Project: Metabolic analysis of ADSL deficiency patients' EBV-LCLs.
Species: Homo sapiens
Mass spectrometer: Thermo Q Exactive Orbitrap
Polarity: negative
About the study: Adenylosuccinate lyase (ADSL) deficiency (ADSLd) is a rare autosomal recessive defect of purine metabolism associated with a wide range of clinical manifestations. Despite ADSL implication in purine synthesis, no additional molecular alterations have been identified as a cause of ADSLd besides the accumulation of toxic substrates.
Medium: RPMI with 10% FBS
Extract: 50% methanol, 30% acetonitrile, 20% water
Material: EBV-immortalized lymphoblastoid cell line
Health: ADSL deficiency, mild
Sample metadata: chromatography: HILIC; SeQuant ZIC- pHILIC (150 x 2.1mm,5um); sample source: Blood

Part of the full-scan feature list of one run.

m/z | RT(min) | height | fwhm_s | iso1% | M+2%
148.050 | 4.41 | 1.4e5 | 31 | - | -
192.034 | 4.41 | 1.3e5 | 30 | - | -
158.119 | 4.41 | 5.6e4 | 13 | - | -
124.991 | 4.44 | 3.0e5 | 27 | - | -
320.011 | 4.44 | 2.7e5 | 28 | - | -
165.077 | 4.44 | 1.6e5 | 14 | - | -
119.035 | 4.44 | 1.5e5 | 78 | - | -
160.061 | 4.44 | 1.2e5 | 24 | - | -
146.040 | 4.44 | 1.1e5 | 19 | - | -
146.051 | 4.44 | 1.1e5 | 24 | - | -
178.815 | 4.46 | 4.0e5 | 110 | - | -
219.164 | 4.46 | 1.0e5 | 6 | - | -
147.043 | 4.46 | 7.3e4 | 19 | - | -
219.142 | 4.46 | 6.1e4 | 9 | - | -
230.028 | 4.46 | 4.7e4 | 16 | - | -
80.917 | 4.48 | 2.5e5 | 39 | - | -
146.028 | 4.48 | 6.5e4 | 26 | - | -
273.993 | 4.48 | 5.8e4 | 29 | - | -
114.936 | 4.50 | 1.4e5 | 18 | - | -
283.069 | 4.50 | 7.4e4 | 22 | - | -
130.095 | 4.50 | 7.1e4 | 14 | - | -
204.088 | 4.50 | 5.9e4 | 14 | - | -
117.039 | 4.50 | 5.2e4 | 13 | - | -
146.054 | 4.50 | 5.2e4 | 19 | - | -
397.989 | 4.50 | 4.7e4 | 21 | - | -
73.030 | 4.52 | 4.6e5 | 14 | - | -
96.960 | 4.52 | 3.0e5 | 5 | - | -
104.035 | 4.52 | 1.8e5 | 31 | - | -
203.056 | 4.52 | 5.0e4 | 10 | - | -
172.024 | 4.52 | 4.7e4 | 39 | - | -
98.025 | 4.54 | 5.8e5 | 5 | - | -
315.082 | 4.54 | 6.8e4 | 14 | - | -
247.083 | 4.54 | 4.9e4 | 19 | - | -
125.900 | 4.56 | 2.4e5 | 13 | - | -
116.072 | 4.56 | 2.2e5 | 29 | - | -
184.098 | 4.56 | 5.8e4 | 16 | - | -
130.082 | 4.58 | 7.7e4 | 24 | - | -
99.926 | 4.58 | 4.9e4 | 32 | - | -
178.072 | 4.60 | 1.9e5 | 15 | - | -
114.936 | 4.60 | 1.3e5 | 6 | - | -
444.200 | 4.60 | 6.7e4 | 36 | - | -
241.072 | 4.60 | 6.4e4 | 10 | - | -
182.810 | 4.60 | 5.4e4 | 23 | - | -
129.092 | 4.63 | 6.9e5 | 10 | - | -
95.980 | 4.63 | 4.3e5 | 27 | - | -
130.091 | 4.63 | 1.6e5 | 16 | - | -
219.164 | 4.63 | 1.1e5 | 48 | - | -
381.204 | 4.63 | 8.7e4 | 119 | - | -
136.863 | 4.63 | 5.8e4 | 34 | - | -
73.030 | 4.65 | 4.7e5 | 17 | - | -
219.186 | 4.65 | 1.1e5 | 25 | - | -
115.040 | 4.67 | 4.3e5 | 6 | - | -
76.970 | 4.67 | 2.9e5 | 17 | - | -
167.035 | 4.67 | 1.4e5 | 32 | - | -
170.079 | 4.67 | 1.2e5 | 16 | - | -
149.045 | 4.67 | 9.7e4 | 29 | - | -
219.141 | 4.67 | 6.6e4 | 18 | - | -
223.798 | 4.67 | 5.1e4 | 35 | - | -
226.075 | 4.67 | 5.0e4 | 11 | - | -
94.971 | 4.67 | 4.8e4 | 27 | - | -
102.020 | 4.69 | 4.5e5 | 30 | - | -
304.053 | 4.69 | 3.0e5 | 18 | - | -
94.993 | 4.69 | 4.9e4 | 32 | - | -
185.022 | 4.71 | 1.3e5 | 27 | - | -
283.164 | 4.71 | 1.3e5 | 14 | - | -
214.070 | 4.71 | 1.0e5 | 39 | - | -
118.051 | 4.71 | 6.8e4 | 82 | - | -
181.062 | 4.71 | 5.0e4 | 24 | - | -
382.009 | 4.71 | 4.9e4 | 14 | - | -
267.074 | 4.73 | 3.7e5 | 17 | 13 | -
125.900 | 4.73 | 2.6e5 | 19 | - | -
253.145 | 4.73 | 6.7e4 | 110 | - | -
269.103 | 4.73 | 6.1e4 | 56 | - | -
131.084 | 4.73 | 4.8e4 | 24 | - | -
129.092 | 4.75 | 6.9e5 | 6 | - | -
115.040 | 4.77 | 4.4e5 | 10 | - | -
131.091 | 4.80 | 6.4e5 | 9 | - | -
260.129 | 4.80 | 9.5e4 | 62 | - | -
185.046 | 4.80 | 7.2e4 | 123 | - | -
219.186 | 4.82 | 1.0e5 | 33 | - | -
111.009 | 4.82 | 5.5e4 | 57 | - | -
129.092 | 4.84 | 6.9e5 | 22 | - | -
203.067 | 4.84 | 6.2e5 | 29 | - | -
98.025 | 4.84 | 3.9e5 | 19 | - | -
78.919 | 4.84 | 2.4e5 | 57 | - | -
244.906 | 4.84 | 6.7e4 | 101 | - | -
301.121 | 4.84 | 5.1e4 | 9 | - | -
322.009 | 4.86 | 1.2e5 | 20 | - | -
150.039 | 4.86 | 6.7e4 | 20 | - | -
155.046 | 4.86 | 5.9e4 | 44 | - | -
244.171 | 4.86 | 5.0e4 | 32 | - | -
80.917 | 4.88 | 2.7e5 | 14 | - | -
102.056 | 4.90 | 6.4e5 | 10 | - | -
115.040 | 4.90 | 4.3e5 | 18 | - | -
93.009 | 4.90 | 2.8e5 | 170 | - | -
209.082 | 4.90 | 6.1e4 | 15 | - | -
121.051 | 4.92 | 3.6e5 | 15 | - | -
141.056 | 4.92 | 8.2e4 | 121 | - | -
201.125 | 4.92 | 4.9e4 | 25 | - | -
113.036 | 4.94 | 1.4e5 | 33 | - | -
188.036 | 4.94 | 8.7e4 | 19 | - | -
232.026 | 4.94 | 5.1e4 | 20 | - | -
137.036 | 4.96 | 2.1e5 | 39 | - | -
204.071 | 4.96 | 6.4e4 | 27 | - | -
163.113 | 4.96 | 4.9e4 | 80 | - | -
157.025 | 4.99 | 2.9e5 | 29 | - | -
99.020 | 4.99 | 5.7e4 | 65 | - | -
94.993 | 4.99 | 5.0e4 | 29 | - | -
80.917 | 5.01 | 3.0e5 | 6 | - | -
114.936 | 5.03 | 1.3e5 | 28 | - | -
92.996 | 5.03 | 5.9e4 | 49 | - | -
311.114 | 5.03 | 5.4e4 | 17 | - | -
411.090 | 5.03 | 5.2e4 | 65 | - | -
140.978 | 5.05 | 1.2e5 | 125 | - | -
128.072 | 5.05 | 8.7e4 | 82 | - | -
183.066 | 5.05 | 5.8e4 | 116 | - | -
102.056 | 5.07 | 5.9e5 | 5 | - | -
94.977 | 5.07 | 6.4e4 | 23 | - | -
310.878 | 5.09 | 5.3e4 | 72 | - | -
78.919 | 5.11 | 2.5e5 | 22 | - | -
102.056 | 5.16 | 6.3e5 | 14 | - | -
125.900 | 5.16 | 2.3e5 | 30 | - | -
129.092 | 5.18 | 7.2e5 | 69 | - | -
76.970 | 5.18 | 3.2e5 | 54 | - | -
80.917 | 5.18 | 2.8e5 | 13 | - | -
170.082 | 5.20 | 1.1e5 | 88 | - | -
203.083 | 5.24 | 5.1e5 | 20 | 13 | -
259.130 | 5.24 | 6.1e4 | 51 | - | -
377.983 | 5.26 | 8.4e4 | 85 | - | -
214.022 | 5.26 | 7.5e4 | 19 | - | -
73.030 | 5.28 | 4.4e5 | 8 | - | -
219.187 | 5.28 | 1.1e5 | 15 | - | -
225.065 | 5.28 | 6.1e4 | 14 | - | -
310.902 | 5.28 | 5.9e4 | 65 | - | -
115.040 | 5.30 | 4.4e5 | 25 | - | -
233.924 | 5.30 | 7.3e4 | 65 | - | -
253.087 | 5.30 | 4.8e4 | 79 | - | -
116.929 | 5.32 | 5.2e5 | 89 | - | -
174.955 | 5.32 | 2.2e5 | 101 | - | -
117.929 | 5.32 | 7.0e4 | 85 | - | -
72.993 | 5.32 | 6.3e4 | 19 | - | -
94.971 | 5.32 | 5.0e4 | 14 | - | -
173.957 | 5.34 | 3.3e5 | 105 | 15 | -
180.034 | 5.34 | 1.4e5 | 28 | - | -
114.936 | 5.34 | 1.3e5 | 49 | - | -
272.884 | 5.34 | 1.0e5 | 94 | - | -
234.922 | 5.36 | 5.2e4 | 49 | - | -
73.030 | 5.39 | 4.7e5 | 11 | - | -
95.980 | 5.39 | 4.4e5 | 42 | - | -
128.035 | 5.41 | 5.6e5 | 30 | - | -
83.036 | 5.41 | 7.5e4 | 114 | - | -
173.057 | 5.41 | 6.4e4 | 27 | - | -
164.035 | 5.43 | 1.8e5 | 121 | - | -
219.184 | 5.43 | 9.2e4 | 9 | - | -
156.943 | 5.43 | 8.5e4 | 87 | - | -
181.087 | 5.43 | 4.7e4 | 19 | - | -
194.906 | 5.45 | 6.6e5 | 121 | - | -
204.913 | 5.45 | 6.9e4 | 116 | - | -
168.067 | 5.45 | 6.0e4 | 11 | - | -
267.160 | 5.45 | 5.2e4 | 54 | - | -
96.977 | 5.47 | 3.3e5 | 226 | - | -
78.919 | 5.47 | 2.6e5 | 16 | - | -
84.991 | 5.47 | 5.9e4 | 101 | - | -
269.140 | 5.47 | 5.0e4 | 89 | - | -
162.960 | 5.49 | 5.4e5 | 120 | - | -
154.947 | 5.49 | 3.9e5 | 105 | - | -
294.904 | 5.49 | 2.2e5 | 102 | - | -
125.900 | 5.49 | 2.0e5 | 27 | - | -
290.030 | 5.49 | 7.4e4 | 115 | - | -
242.078 | 5.49 | 7.2e4 | 19 | - | -
219.186 | 5.51 | 1.1e5 | 28 | - | -
134.973 | 5.51 | 7.5e4 | 86 | - | -
95.980 | 5.56 | 4.6e5 | 33 | - | -
235.954 | 5.56 | 2.0e5 | 97 | - | -
125.900 | 5.56 | 1.9e5 | 10 | - | -
195.906 | 5.56 | 1.3e5 | 99 | - | -
312.915 | 5.56 | 9.8e4 | 96 | - | -
268.925 | 5.56 | 8.0e4 | 77 | - | -
220.083 | 5.56 | 5.3e4 | 71 | - | -
78.919 | 5.58 | 3.3e5 | 6 | - | -
334.897 | 5.58 | 2.0e5 | 86 | - | -
219.190 | 5.60 | 5.3e4 | 32 | - | -
80.917 | 5.62 | 5.0e5 | 24 | - | -
283.078 | 5.62 | 1.2e5 | 66 | - | -
151.076 | 5.62 | 5.1e4 | 28 | - | -
206.047 | 5.64 | 2.5e5 | 129 | - | -
226.761 | 5.64 | 7.7e4 | 27 | - | -
78.919 | 5.68 | 4.6e5 | 6 | - | -
116.072 | 5.68 | 4.3e5 | 11 | - | -
243.062 | 5.68 | 4.2e5 | 18 | - | -
222.765 | 5.68 | 3.9e5 | 40 | - | -
224.763 | 5.68 | 3.2e5 | 37 | - | -
313.931 | 5.68 | 1.0e5 | 66 | - | -
194.940 | 5.68 | 5.7e4 | 75 | - | -
188.939 | 5.70 | 2.5e5 | 119 | - | -
300.904 | 5.70 | 5.2e4 | 13 | - | -
228.932 | 5.72 | 5.4e5 | 118 | - | -
105.019 | 5.72 | 2.1e5 | 28 | - | -
146.082 | 5.72 | 1.8e5 | 19 | - | -
220.767 | 5.72 | 1.8e5 | 27 | - | -
125.900 | 5.72 | 1.4e5 | 10 | - | -
400.868 | 5.72 | 1.3e5 | 71 | - | -
171.078 | 5.72 | 6.5e4 | 29 | - | -
102.056 | 5.74 | 6.6e5 | 16 | - | -
76.970 | 5.74 | 3.1e5 | 9 | - | -
206.950 | 5.74 | 1.6e5 | 118 | - | -
142.051 | 5.74 | 1.1e5 | 11 | - | -
272.922 | 5.74 | 7.9e4 | 91 | - | -
132.030 | 5.74 | 7.0e4 | 30 | - | -
244.066 | 5.74 | 5.1e4 | 14 | - | -
222.915 | 5.74 | 5.0e4 | 53 | - | -
158.851 | 5.74 | 4.7e4 | 43 | - | -
78.919 | 5.77 | 6.3e5 | 11 | - | -
142.917 | 5.77 | 3.9e5 | 26 | - | -
252.884 | 5.77 | 3.2e5 | 28 | - | -
330.862 | 5.77 | 8.5e4 | 19 | - | -
140.919 | 5.79 | 3.7e5 | 28 | - | -
254.882 | 5.79 | 3.3e5 | 26 | - | -
332.860 | 5.79 | 8.8e4 | 23 | - | -
417.976 | 5.79 | 5.3e4 | 29 | - | -
163.897 | 5.79 | 4.9e4 | 26 | - | -
167.852 | 5.83 | 4.5e5 | 32 | - | -
76.970 | 5.83 | 3.1e5 | 24 | - | -
171.848 | 5.83 | 1.9e5 | 44 | - | -
300.009 | 5.83 | 1.1e5 | 25 | - | -
266.741 | 5.83 | 8.6e4 | 45 | - | -
268.740 | 5.83 | 7.7e4 | 40 | - | -
258.782 | 5.83 | 6.0e4 | 29 | - | -
251.780 | 5.83 | 5.7e4 | 18 | - | -
165.894 | 5.83 | 5.5e4 | 16 | - | -
302.007 | 5.85 | 1.0e5 | 29 | - | -
191.104 | 5.85 | 8.5e4 | 15 | - | -
249.782 | 5.85 | 5.3e4 | 37 | - | -
154.051 | 5.85 | 4.8e4 | 8 | - | -
73.030 | 5.87 | 4.9e5 | 42 | - | -
149.046 | 5.87 | 2.8e5 | 30 | - | -
312.012 | 5.87 | 1.3e5 | 113 | - | -
219.186 | 5.87 | 1.2e5 | 34 | - | -
219.208 | 5.87 | 6.3e4 | 18 | - | -
139.040 | 5.87 | 5.1e4 | 59 | - | -
130.087 | 5.89 | 6.5e5 | 9 | - | -
80.917 | 5.89 | 5.7e5 | 8 | - | -
83.014 | 5.89 | 5.4e4 | 21 | - | -
290.037 | 5.89 | 5.1e4 | 21 | - | -
125.125 | 5.91 | 7.0e5 | 6 | - | -
255.088 | 5.91 | 5.3e4 | 42 | - | -
264.743 | 5.91 | 5.0e4 | 21 | - | -
169.850 | 5.93 | 6.3e5 | 32 | - | -
117.075 | 5.93 | 2.0e5 | 24 | - | -
160.849 | 5.93 | 7.4e4 | 32 | - | -
263.183 | 5.93 | 6.3e4 | 14 | - | -
223.109 | 5.93 | 5.5e4 | 28 | - | -
156.955 | 5.93 | 4.9e4 | 87 | - | -
187.098 | 5.96 | 1.9e5 | 49 | - | -
124.136 | 5.96 | 8.3e4 | 8 | - | -
442.016 | 5.98 | 6.0e4 | 20 | - | -
283.155 | 5.98 | 5.4e4 | 19 | - | -
219.164 | 6.00 | 1.2e5 | 56 | - | -
241.072 | 6.00 | 5.9e4 | 20 | - | -
179.071 | 6.00 | 4.9e4 | 18 | - | -
130.087 | 6.02 | 6.2e5 | 14 | - | -
80.012 | 6.02 | 3.7e5 | 35 | - | -
307.167 | 6.02 | 9.6e4 | 34 | - | -
297.135 | 6.02 | 4.7e4 | 28 | - | -
146.966 | 6.04 | 3.5e5 | 58 | - | -
298.087 | 6.04 | 3.3e5 | 20 | - | -
164.114 | 6.04 | 1.8e5 | 23 | - | -
271.234 | 6.04 | 1.8e5 | 19 | - | -
124.128 | 6.04 | 7.5e4 | 16 | - | -
330.171 | 6.04 | 6.2e4 | 15 | - | -
109.041 | 6.04 | 5.7e4 | 26 | - | -
159.030 | 6.04 | 5.0e4 | 11 | - | -
272.019 | 6.04 | 4.7e4 | 10 | - | -
123.116 | 6.06 | 5.2e5 | 15 | - | -
208.104 | 6.06 | 1.1e5 | 23 | - | -
376.044 | 6.06 | 6.3e4 | 14 | - | -
220.008 | 6.08 | 2.9e5 | 25 | - | -
250.037 | 6.08 | 1.4e5 | 139 | - | -
125.119 | 6.08 | 1.1e5 | 21 | - | -
219.186 | 6.08 | 1.1e5 | 16 | - | -
212.024 | 6.08 | 9.8e4 | 24 | - | -
269.103 | 6.08 | 6.4e4 | 40 | - | -
135.024 | 6.08 | 6.0e4 | 7 | - | -
102.056 | 6.10 | 6.1e5 | 20 | - | -
95.980 | 6.10 | 4.4e5 | 18 | - | -
227.093 | 6.10 | 1.1e5 | 20 | - | -
216.831 | 6.10 | 8.3e4 | 24 | - | -
223.109 | 6.10 | 8.3e4 | 6 | - | -
270.079 | 6.10 | 7.0e4 | 14 | - | -
125.900 | 6.12 | 4.4e5 | 21 | - | -
221.801 | 6.12 | 1.0e5 | 15 | - | -
114.056 | 6.14 | 6.2e5 | 6 | - | -
225.796 | 6.14 | 8.9e4 | 15 | - | -
336.051 | 6.14 | 8.0e4 | 20 | - | -
124.109 | 6.16 | 8.8e4 | 8 | - | -
98.967 | 6.18 | 5.8e5 | 6 | - | -
223.798 | 6.18 | 1.4e5 | 11 | - | -
219.164 | 6.18 | 1.1e5 | 29 | - | -
152.117 | 6.18 | 4.8e4 | 21 | - | -
151.061 | 6.21 | 2.7e5 | 19 | - | -
127.897 | 6.21 | 1.9e5 | 19 | - | -
124.136 | 6.21 | 9.0e4 | 16 | - | -
73.030 | 6.23 | 4.3e5 | 5 | - | -
182.081 | 6.23 | 7.0e4 | 9 | - | -
219.209 | 6.23 | 5.8e4 | 34 | - | -
216.781 | 6.23 | 5.1e4 | 15 | - | -
93.009 | 6.25 | 3.0e5 | 74 | - | -
286.891 | 6.25 | 6.6e4 | 10 | - | -
110.000 | 6.27 | 1.5e5 | 204 | - | -
182.923 | 6.27 | 5.3e4 | 11 | - | -
180.926 | 6.29 | 1.8e5 | 13 | - | -
246.898 | 6.29 | 9.3e4 | 14 | - | -
135.024 | 6.29 | 9.0e4 | 14 | - | -
325.985 | 6.29 | 5.4e4 | 10 | - | -
214.783 | 6.29 | 5.3e4 | 13 | - | -
94.925 | 6.31 | 1.4e5 | 5 | - | -
219.186 | 6.31 | 9.7e4 | 20 | - | -
317.972 | 6.31 | 5.3e4 | 5 | - | -
176.843 | 6.33 | 7.2e4 | 20 | - | -
158.944 | 6.33 | 6.2e4 | 15 | - | -
140.934 | 6.33 | 5.6e4 | 13 | - | -
213.784 | 6.33 | 4.9e4 | 8 | - | -
238.885 | 6.33 | 4.7e4 | 6 | - | -
115.059 | 6.35 | 5.1e5 | 8 | - | -
198.892 | 6.35 | 1.1e5 | 9 | - | -
135.025 | 6.35 | 1.0e5 | 8 | - | -
200.889 | 6.35 | 8.6e4 | 9 | - | -
293.050 | 6.35 | 5.2e4 | 11 | - | -
227.057 | 6.35 | 4.9e4 | 6 | - | -
74.962 | 6.37 | 2.4e5 | 9 | - | -
172.015 | 6.37 | 1.2e5 | 14 | - | -
195.811 | 6.37 | 1.1e5 | 15 | - | -
155.866 | 6.37 | 7.6e4 | 35 | - | -
139.076 | 6.37 | 6.3e4 | 30 | - | -
75.009 | 6.39 | 2.2e5 | 14 | - | -
114.052 | 6.39 | 7.1e4 | 8 | - | -
250.835 | 6.39 | 4.8e4 | 9 | - | -
129.092 | 6.42 | 6.5e5 | 13 | - | -
189.035 | 6.42 | 2.9e5 | 17 | - | -
308.996 | 6.42 | 2.5e5 | 26 | - | -
192.988 | 6.42 | 1.1e5 | 21 | - | -
224.013 | 6.42 | 9.9e4 | 21 | - | -
251.918 | 6.42 | 9.4e4 | 18 | - | -
386.973 | 6.42 | 8.2e4 | 11 | - | -
247.923 | 6.44 | 1.4e5 | 18 | - | -
174.839 | 6.44 | 9.3e4 | 14 | - | -
295.084 | 6.44 | 6.5e4 | 15 | - | -
288.022 | 6.44 | 4.7e4 | 26 | - | -
125.900 | 6.46 | 1.4e5 | 9 | - | -
178.843 | 6.46 | 5.7e4 | 18 | - | -
137.892 | 6.48 | 1.7e5 | 38 | - | -
172.842 | 6.48 | 7.7e4 | 20 | - | -
271.067 | 6.48 | 6.0e4 | 5 | - | -
133.014 | 6.48 | 5.1e4 | 7 | - | -
283.107 | 6.48 | 4.9e4 | 9 | - | -
114.059 | 6.50 | 2.9e5 | 6 | 8 | -
240.065 | 6.50 | 2.5e5 | 38 | - | -
249.920 | 6.50 | 2.0e5 | 18 | - | -
114.061 | 6.50 | 1.1e5 | 18 | - | -
119.947 | 6.50 | 8.8e4 | 15 | - | -
180.840 | 6.50 | 5.9e4 | 16 | - | -
281.091 | 6.52 | 1.1e5 | 35 | - | -
363.972 | 6.52 | 9.3e4 | 26 | - | -
153.869 | 6.52 | 7.9e4 | 36 | - | -
421.931 | 6.52 | 7.9e4 | 28 | - | -
334.992 | 6.52 | 7.4e4 | 16 | - | -
132.921 | 6.52 | 6.8e4 | 19 | - | -
259.059 | 6.52 | 6.5e4 | 20 | - | -
311.102 | 6.52 | 6.4e4 | 15 | - | -
422.159 | 6.52 | 6.0e4 | 21 | - | -
284.091 | 6.52 | 6.0e4 | 19 | - | -
216.088 | 6.52 | 5.7e4 | 15 | - | -
254.080 | 6.52 | 5.4e4 | 10 | - | -
96.977 | 6.54 | 2.2e5 | 12 | - | -
76.959 | 6.54 | 1.5e5 | 40 | - | -
96.966 | 6.54 | 1.3e5 | 14 | - | -
226.109 | 6.54 | 9.5e4 | 15 | - | -
271.119 | 6.54 | 7.7e4 | 18 | - | -
442.678 | 6.54 | 7.2e4 | 18 | - | -
190.072 | 6.54 | 4.9e4 | 11 | - | -
417.180 | 6.56 | 3.3e5 | 34 | - | -
140.072 | 6.56 | 2.4e5 | 38 | - | -
258.056 | 6.56 | 1.4e5 | 30 | - | -
329.153 | 6.56 | 1.2e5 | 28 | - | -
270.075 | 6.56 | 8.1e4 | 29 | - | -
244.119 | 6.56 | 7.8e4 | 26 | - | -
220.083 | 6.56 | 6.8e4 | 23 | - | -
259.082 | 6.56 | 5.3e4 | 18 | - | -
326.760 | 6.58 | 2.3e5 | 23 | - | -
192.088 | 6.58 | 2.1e5 | 28 | - | -
98.975 | 6.58 | 1.6e5 | 8 | - | -
419.177 | 6.58 | 1.2e5 | 34 | - | -
384.719 | 6.58 | 1.1e5 | 23 | - | -
134.897 | 6.58 | 1.1e5 | 38 | - | -
226.049 | 6.58 | 1.0e5 | 33 | - | -
330.754 | 6.58 | 8.5e4 | 23 | - | -
444.674 | 6.58 | 8.4e4 | 20 | - | -
162.839 | 6.58 | 7.6e4 | 8 | - | -
96.965 | 6.58 | 7.2e4 | 26 | - | -
135.039 | 6.58 | 6.8e4 | 15 | - | -
